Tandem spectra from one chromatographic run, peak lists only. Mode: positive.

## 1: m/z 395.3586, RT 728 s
# MZ,Rel. Int. [%]
311.185,100
377.299,100
269.221,66
251.200,50
312.210,33
293.283,30
228.280,28
325.228,25
253.143,24
307.264,24
378.296,20
376.297,19
294.226,16
297.225,14
215.079,14
265.106,12
211.086,12
310.123,12

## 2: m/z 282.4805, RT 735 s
# MZ,Rel. Int. [%]
247.224,100
265.236,81
149.148,14
266.231,9
163.163,9
135.113,9
177.114,8
151.159,7
109.124,7
191.194,6
111.144,6
212.220,6
156.189,5
139.140,4
125.080,4
248.177,4
123.094,4
170.155,4

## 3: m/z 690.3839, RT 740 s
# MZ,Rel. Int. [%]
563.252,100
350.173,91
524.294,73
577.276,60
524.791,55
564.265,40
525.279,33
463.252,25
336.136,24
525.763,21
578.280,19
351.128,17
368.212,15
477.296,12
232.122,11
524.015,10
526.259,9
464.273,9

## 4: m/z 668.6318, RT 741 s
# MZ,Rel. Int. [%]
210.143,100
541.262,29
228.146,28
214.123,15
196.116,15
441.220,14
640.330,13
542.265,11
211.114,10
337.142,8
455.258,7
555.203,6
229.134,4
442.285,4
459.083,3
200.218,3

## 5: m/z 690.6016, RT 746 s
# MZ,Rel. Int. [%]
563.284,100
350.196,68
577.280,55
564.246,35
336.159,30
463.255,23
578.287,22
351.158,18
232.138,12
477.268,10
368.181,9
337.191,9
478.253,9
464.294,7
565.249,6
218.147,5
524.780,5
579.226,4

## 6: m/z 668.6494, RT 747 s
# MZ,Rel. Int. [%]
210.149,100
228.116,29
541.252,25
196.152,20
441.233,14
214.133,14
640.364,13
555.257,10
542.238,10
211.146,9
455.276,8
200.124,6
556.346,5
650.333,3
641.330,3

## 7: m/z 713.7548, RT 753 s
# MZ,Rel. Int. [%]
668.339,100
669.302,36
210.170,15
670.316,5
640.340,5
541.251,5
696.416,3
228.127,3

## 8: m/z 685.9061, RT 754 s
# MZ,Rel. Int. [%]
668.332,100
669.320,40
666.630,7
670.309,6

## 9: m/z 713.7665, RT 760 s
# MZ,Rel. Int. [%]
668.344,100
669.306,35
210.161,14
696.436,8
670.336,6
640.312,4

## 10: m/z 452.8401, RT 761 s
# MZ,Rel. Int. [%]
312.348,100
313.390,23
391.261,11
392.258,6
172.161,4
238.112,3

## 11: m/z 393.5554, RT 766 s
# MZ,Rel. Int. [%]
375.286,100
309.172,40
268.167,39
376.266,35
267.170,34
269.164,30
323.225,14
335.208,12
265.198,12
251.109,12
291.163,11
213.187,9
249.124,9
310.258,8
295.204,8
305.235,7
227.076,6
374.301,6

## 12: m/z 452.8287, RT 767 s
# MZ,Rel. Int. [%]
312.357,100
285.171,43
391.258,42
326.146,41
313.382,24
409.242,22
327.164,20
435.250,16
267.166,12
284.195,12
410.307,12
392.264,11
436.336,10
393.264,10
286.127,9
325.149,7
307.214,7
184.191,7

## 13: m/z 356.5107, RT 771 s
# MZ,Rel. Int. [%]
338.351,100
296.345,49
339.333,25

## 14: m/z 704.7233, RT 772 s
# MZ,Rel. Int. [%]
577.303,100
350.185,64
578.268,47
477.256,25
351.197,21
368.201,10
579.275,10
232.145,9
478.246,8
352.224,5
591.358,4
364.202,3

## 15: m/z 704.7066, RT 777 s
# MZ,Rel. Int. [%]
577.283,100
350.179,54
578.263,40
477.277,26
351.195,16
591.272,10
232.152,8
368.148,8
478.290,8
579.288,7
352.172,5
364.187,5

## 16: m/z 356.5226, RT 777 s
# MZ,Rel. Int. [%]
338.336,100
296.349,52
339.356,15
297.316,8

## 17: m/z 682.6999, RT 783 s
# MZ,Rel. Int. [%]
210.135,100
228.118,39
555.295,32
455.253,17
211.151,14
556.360,8
229.128,6
654.381,5
456.240,4
200.056,4
472.989,3
455.012,3

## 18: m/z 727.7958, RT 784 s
# MZ,Rel. Int. [%]
682.358,100
683.323,33
210.101,13
684.328,7
228.182,5
681.808,5
455.274,4
555.239,3

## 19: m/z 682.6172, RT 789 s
# MZ,Rel. Int. [%]
210.147,100
228.142,41
555.297,36
455.264,23
200.160,13
211.103,10
663.395,9
556.279,8
654.345,6
645.330,6
456.251,6
646.332,6
665.363,5
664.593,4
664.369,4
655.430,4
662.421,3
638.330,3

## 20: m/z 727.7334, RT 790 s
# MZ,Rel. Int. [%]
682.341,100
683.363,45
210.153,16
228.137,9
684.304,6
706.919,6
707.440,5
708.289,5
555.280,5
711.530,5
435.361,5
578.334,3
681.872,3
455.245,3
473.082,3

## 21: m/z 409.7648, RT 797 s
# MZ,Rel. Int. [%]
391.271,100
392.249,42
173.131,38
267.152,30
285.203,30
393.270,24
265.124,23
223.124,21
249.153,20
321.236,15
157.109,12
209.100,11
227.161,10
183.104,9
283.207,9
247.126,9
277.153,8
195.137,8

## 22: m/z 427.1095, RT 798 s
# MZ,Rel. Int. [%]
409.286,100
407.274,33
410.257,31
408.381,25
391.320,16
283.069,16
285.161,11
301.178,10
407.425,8
229.190,7
379.269,6
231.161,6
257.151,6
303.229,6
271.171,6
339.189,5
325.182,5
365.261,5

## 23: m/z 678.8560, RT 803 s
# MZ,Rel. Int. [%]
456.336,100
474.372,89
457.328,31
379.357,28
475.365,26
380.339,10
438.363,8
660.500,4
476.353,3
458.312,3
205.213,3

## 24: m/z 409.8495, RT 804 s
# MZ,Rel. Int. [%]
325.175,100
353.272,40
241.112,27
391.266,23
393.233,19
326.181,19
285.163,15
269.133,15
267.171,12
284.143,9
229.119,8
341.187,7
287.163,7
242.139,6
283.217,6
191.092,6
173.107,5
315.247,5

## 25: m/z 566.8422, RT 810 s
# MZ,Rel. Int. [%]
387.233,100
341.290,62
388.248,40
387.737,31
388.745,17
342.339,15
507.218,8
389.218,5
359.271,5
415.112,4
386.268,4
385.763,3

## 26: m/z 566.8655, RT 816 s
# MZ,Rel. Int. [%]
387.261,100
341.335,58
388.230,36
387.743,36
388.713,13
342.346,12
389.230,11
507.241,10
385.808,6
551.294,6
415.250,5
550.427,4
397.253,4
343.311,4
359.247,3

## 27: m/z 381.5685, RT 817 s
# MZ,Rel. Int. [%]
362.362,100
363.188,20
364.390,15
363.414,10
163.084,6
361.716,5
253.179,5
322.275,5
281.335,5
314.151,4
352.327,4
353.087,4
354.147,4
308.280,4
338.289,3
285.241,3

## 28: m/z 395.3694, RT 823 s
# MZ,Rel. Int. [%]
311.232,100
377.288,76
269.174,33
293.203,28
251.165,25
378.292,23
325.238,19
307.220,17
312.223,16
268.197,12
241.165,9
271.166,9
199.213,8
294.196,8
335.228,7
376.398,7
283.224,6
253.162,6

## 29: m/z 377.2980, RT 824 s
# MZ,Rel. Int. [%]
171.110,100
157.137,66
159.154,63
253.153,44
251.151,39
293.176,30
249.160,30
197.096,27
142.083,18
223.126,15
185.152,14
250.131,14
209.126,14
199.213,13
211.163,13
172.223,12
307.277,12
237.115,11

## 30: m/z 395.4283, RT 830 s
# MZ,Rel. Int. [%]
311.230,100
377.302,98
378.373,48
269.215,35
376.339,32
251.149,30
293.209,29
312.221,22
307.180,19
283.229,16
296.345,14
325.205,14
271.183,13
294.188,11
335.252,11
375.279,10
241.155,9
253.148,8

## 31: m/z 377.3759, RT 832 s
# MZ,Rel. Int. [%]
252.147,100
251.145,97
157.122,37
253.214,27
158.111,25
171.147,14
293.191,13
249.138,11
197.053,11
237.124,11
159.111,10
211.169,10
210.124,9
142.146,8
223.113,7
209.120,7
307.216,6
183.184,6

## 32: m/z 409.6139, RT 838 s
# MZ,Rel. Int. [%]
391.291,100
285.180,93
191.091,51
392.315,45
283.126,43
339.191,43
231.121,36
286.139,28
269.139,26
267.154,25
205.160,22
189.112,21
325.213,19
284.144,16
147.035,16
340.213,16
326.137,15
217.182,15

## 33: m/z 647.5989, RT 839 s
# MZ,Rel. Int. [%]
441.252,100
591.334,44
385.195,36
442.270,25
592.321,20
347.118,16
329.175,11
291.093,8
535.337,5
629.386,5
593.261,4
235.040,4
386.248,4
630.389,4
403.243,4
330.199,4
367.068,3

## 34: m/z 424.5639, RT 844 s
# MZ,Rel. Int. [%]
406.390,100
407.350,33
350.382,16
396.408,6
360.370,6
408.362,5
388.385,3

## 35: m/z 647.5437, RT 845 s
# MZ,Rel. Int. [%]
441.254,100
591.327,60
442.230,29
385.177,24
592.281,16
329.129,14
291.042,13
386.147,10
347.104,10
535.215,9
628.404,8
235.009,8
645.391,6
630.431,6
348.173,5
629.444,5
292.070,4
593.401,4

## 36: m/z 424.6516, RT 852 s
# MZ,Rel. Int. [%]
406.358,100
407.348,26
350.344,15
296.269,7
396.395,7
351.351,4

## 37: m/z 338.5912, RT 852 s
# MZ,Rel. Int. [%]
303.257,100
321.270,99
304.279,27
322.263,13
212.195,10
163.212,10
149.188,10
121.038,9
135.165,9
219.250,8
191.196,8
226.189,6
195.112,6
151.075,5
254.089,5
247.224,5
305.262,4
282.348,4

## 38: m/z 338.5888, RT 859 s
# MZ,Rel. Int. [%]
321.301,100
303.304,99
304.326,24
322.294,20
149.132,11
191.163,10
121.124,9
163.177,9
205.191,9
135.163,9
254.227,8
233.242,8
268.268,6
123.153,6
226.246,6
240.169,6
153.165,6
198.152,6

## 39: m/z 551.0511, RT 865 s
# MZ,Rel. Int. [%]
299.369,100
534.360,18
504.223,15
532.459,12
300.300,10
533.384,8
481.321,7
425.117,6
479.267,6
369.204,6
462.390,5
530.647,5
465.245,5
420.303,5
382.301,5
517.054,5
419.053,4
542.428,4

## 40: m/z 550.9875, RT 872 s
# MZ,Rel. Int. [%]
298.341,100
533.383,28
299.347,24
483.314,17
534.350,16
461.279,13
532.414,10
462.284,8
505.311,8
324.378,8
507.347,8
531.507,7
465.195,7
296.306,7
420.324,6
422.296,5
297.315,5
504.291,5

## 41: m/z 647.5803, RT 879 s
# MZ,Rel. Int. [%]
645.456,100
527.376,28
441.271,13
591.341,9
613.424,8
528.323,8
629.433,6
630.350,5
628.503,5
442.251,5
567.321,4
535.253,3
592.282,3

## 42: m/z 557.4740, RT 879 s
# MZ,Rel. Int. [%]
537.366,100
431.215,88
538.328,77
259.098,36
432.239,27
378.306,17
261.198,16
555.461,15
371.250,14
275.167,14
296.304,13
492.292,13
177.062,11
455.889,11
380.292,11
555.131,10
265.131,10
539.435,10

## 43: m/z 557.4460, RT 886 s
# MZ,Rel. Int. [%]
538.339,100
371.197,87
431.188,70
539.054,56
539.363,50
540.473,40
296.273,38
432.137,30
445.124,21
511.164,21
216.988,20
524.938,19
537.170,18
489.192,18
541.473,18
306.262,17
513.349,17
512.352,17

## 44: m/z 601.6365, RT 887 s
# MZ,Rel. Int. [%]
582.397,100
583.396,44
380.328,36
584.301,33
584.502,28
355.252,24
557.461,23
515.303,23
265.171,21
541.238,20
543.417,19
585.424,19
362.283,16
517.322,16
599.371,16
324.276,15
383.222,14
593.101,14

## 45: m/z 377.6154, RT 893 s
# MZ,Rel. Int. [%]
159.123,100
171.113,92
157.102,46
253.137,35
197.108,34
160.157,17
251.157,16
211.096,15
172.127,14
142.092,12
158.064,11
185.126,11
183.128,8
199.147,8
209.090,8
225.188,7
254.233,6
129.065,6

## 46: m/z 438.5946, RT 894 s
# MZ,Rel. Int. [%]
420.393,100
421.373,37
422.396,17
364.365,10
410.407,9
374.311,7
310.273,7
393.338,7
392.269,6
394.428,4
379.358,3
296.201,3

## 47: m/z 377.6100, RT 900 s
# MZ,Rel. Int. [%]
159.130,100
171.118,88
157.110,60
358.318,51
251.148,36
293.191,31
253.145,30
197.106,24
183.120,14
359.366,13
142.073,12
252.148,12
129.064,12
199.138,11
160.089,10
211.137,10
250.167,10
254.170,10

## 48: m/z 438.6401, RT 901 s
# MZ,Rel. Int. [%]
420.381,100
421.362,26
364.367,13
296.339,11
422.378,10
365.354,7
410.409,6
310.297,5
366.375,4
392.431,3
311.358,3

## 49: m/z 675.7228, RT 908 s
# MZ,Rel. Int. [%]
541.307,100
389.112,78
419.171,47
563.260,47
657.441,37
336.080,26
337.173,20
564.272,20
420.095,19
350.133,19
449.223,18
549.148,16
390.166,15
542.345,14
441.360,12
368.153,12
656.528,12
631.311,12

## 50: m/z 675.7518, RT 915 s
# MZ,Rel. Int. [%]
541.308,100
419.162,78
542.305,38
420.201,26
263.101,21
563.306,16
673.390,11
549.227,11
336.152,11
670.408,9
654.375,9
655.371,7
672.732,7
657.354,7
671.468,6
543.316,6
670.057,6
671.105,5

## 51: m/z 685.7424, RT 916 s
# MZ,Rel. Int. [%]
640.284,100
641.312,35
515.433,25
681.685,24
683.492,15
679.434,14
642.332,13
680.574,10
677.263,9
309.210,8
682.441,7
682.042,7
681.490,6
555.397,6
629.116,6
482.657,5
437.272,5
509.740,5

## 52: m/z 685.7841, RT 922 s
# MZ,Rel. Int. [%]
640.289,100
503.553,69
612.272,66
641.250,50
683.366,43
573.365,40
666.492,40
664.085,39
515.272,38
640.025,36
552.241,33
367.115,30
620.116,27
576.022,26
677.529,24
570.303,23
640.635,14
495.366,14

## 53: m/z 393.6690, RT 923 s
# MZ,Rel. Int. [%]
268.149,100
269.184,43
267.127,21
335.291,19
199.072,11
375.230,7
251.252,7
336.181,5
211.147,4
309.170,4
291.062,4
270.165,4
171.129,4
253.077,3
227.025,3
283.175,3

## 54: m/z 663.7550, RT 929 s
# MZ,Rel. Int. [%]
607.305,100
551.272,59
608.274,35
552.269,23
495.267,15
609.294,8
496.244,4
553.267,4
549.265,3

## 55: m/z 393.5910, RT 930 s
# MZ,Rel. Int. [%]
268.153,100
269.160,38
267.133,23
335.302,16
296.297,11
375.324,11
199.092,10
291.222,9
251.112,8
309.204,8
213.188,5
211.161,5
376.338,5
225.128,5
323.217,4
310.238,4
270.124,4
297.280,4

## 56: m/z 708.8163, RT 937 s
# MZ,Rel. Int. [%]
663.409,100
664.349,43
607.338,23
608.406,9
665.430,4

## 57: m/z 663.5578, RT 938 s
# MZ,Rel. Int. [%]
607.321,100
551.301,49
608.257,33
549.237,26
552.301,20
495.236,15
550.289,14
336.130,12
608.433,7
496.214,7
337.149,6
449.253,5
609.289,4
354.129,4
553.404,3

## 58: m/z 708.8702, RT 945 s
# MZ,Rel. Int. [%]
663.408,100
664.315,42
607.331,21
608.407,8
665.361,7

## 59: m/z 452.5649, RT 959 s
# MZ,Rel. Int. [%]
420.368,100
434.361,37
421.385,26
324.341,23
435.383,22
365.339,21
354.283,20
364.375,19
402.358,17
422.353,15
380.326,15
296.334,14
382.432,11
406.337,10
366.321,10
394.343,9
410.297,9
403.419,8

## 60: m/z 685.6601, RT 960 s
# MZ,Rel. Int. [%]
640.305,100
641.289,44
683.422,18
196.097,10
642.268,9
639.277,7
669.354,6
668.331,5
683.130,5
214.141,4
612.313,4
625.263,4
638.886,4
547.360,3

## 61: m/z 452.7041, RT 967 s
# MZ,Rel. Int. [%]
436.420,100
380.373,80
364.345,67
312.289,59
434.397,58
324.290,55
382.367,48
239.123,45
420.414,45
435.341,42
338.371,42
354.320,41
381.351,32
366.390,31
394.410,30
365.276,29
408.378,27
310.350,25

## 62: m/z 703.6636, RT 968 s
# MZ,Rel. Int. [%]
419.164,100
569.254,88
389.171,58
701.328,41
570.276,41
685.430,34
451.394,33
684.468,30
420.151,26
350.220,24
656.373,23
686.383,22
390.111,22
502.316,20
364.341,18
535.116,17
422.515,16
581.335,16

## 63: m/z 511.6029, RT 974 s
# MZ,Rel. Int. [%]
443.357,100
296.311,35
444.332,35
425.337,11
297.321,10
493.387,9
426.339,5
494.465,4
445.368,4

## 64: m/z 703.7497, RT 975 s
# MZ,Rel. Int. [%]
635.367,100
701.517,85
419.139,79
569.393,68
636.402,62
577.247,41
686.275,35
531.285,34
570.311,28
685.400,28
410.428,27
355.085,26
495.247,26
425.258,25
389.198,25
350.167,24
684.342,24
407.146,24

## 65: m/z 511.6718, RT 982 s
# MZ,Rel. Int. [%]
443.338,100
296.290,42
444.324,25
425.335,12
297.302,6
493.341,6
426.341,6
445.356,4
494.326,3

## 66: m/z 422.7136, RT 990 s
# MZ,Rel. Int. [%]
336.278,100
134.127,65
337.261,60
322.211,15
296.285,14
148.095,13
350.294,10
351.331,7
338.245,7
323.242,4
135.114,3

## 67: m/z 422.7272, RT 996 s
# MZ,Rel. Int. [%]
336.263,100
337.250,42
134.121,25
148.104,15
338.223,9
350.243,8
322.321,8
351.248,7
296.169,6
162.129,3
323.305,3

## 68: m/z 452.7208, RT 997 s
# MZ,Rel. Int. [%]
380.327,100
364.377,73
354.307,37
382.357,31
408.416,30
381.395,28
436.322,23
365.307,20
410.317,19
324.288,17
312.307,17
394.357,17
310.377,15
434.374,14
422.403,12
338.335,12
383.347,11
366.367,11

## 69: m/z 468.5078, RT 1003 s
# MZ,Rel. Int. [%]
380.344,100
308.331,66
354.310,56
438.363,51
352.353,45
350.333,41
410.381,38
422.342,37
366.361,34
381.319,34
324.315,30
296.240,27
364.448,25
351.363,23
382.387,20
322.344,18
336.357,17
423.374,16

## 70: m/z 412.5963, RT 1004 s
# MZ,Rel. Int. [%]
308.304,100
309.326,24
296.342,21
280.265,20
364.342,18
354.323,17
366.312,13
394.325,10
324.268,10
348.380,9
395.346,8
306.238,7
322.301,6
336.230,6
281.304,6
126.145,6
355.350,5
380.219,4

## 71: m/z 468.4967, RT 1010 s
# MZ,Rel. Int. [%]
380.352,100
410.349,34
366.362,33
381.346,31
308.327,28
422.392,26
354.377,22
438.390,20
324.347,19
426.351,17
368.354,14
350.370,11
423.509,11
382.283,11
296.363,9
352.280,9
336.363,9
394.374,7

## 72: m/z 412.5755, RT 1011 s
# MZ,Rel. Int. [%]
308.319,100
280.276,46
366.348,42
394.345,37
296.362,32
309.355,29
364.306,21
354.369,20
336.320,19
395.377,18
367.297,17
324.366,13
126.110,9
306.264,8
283.164,8
339.352,7
365.375,7
297.353,7

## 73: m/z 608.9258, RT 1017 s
# MZ,Rel. Int. [%]
522.429,100
438.343,87
324.280,87
464.416,60
380.388,57
446.346,46
581.413,35
354.988,33
450.456,29
552.182,28
590.382,25
496.321,24
582.428,23
352.337,22
422.314,20
603.553,19
368.333,18
551.215,17

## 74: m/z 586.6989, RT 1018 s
# MZ,Rel. Int. [%]
530.304,100
474.314,56
531.317,36
475.344,20
532.320,7

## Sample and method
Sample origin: Fungi
Mass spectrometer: amaZon X
Preparation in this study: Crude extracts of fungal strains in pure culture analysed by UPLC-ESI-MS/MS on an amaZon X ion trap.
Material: crude extract of pure fungal culture
Method: UPLC-ESI-MS/MS, amaZon X
Setting: root endosphere isolate
Title: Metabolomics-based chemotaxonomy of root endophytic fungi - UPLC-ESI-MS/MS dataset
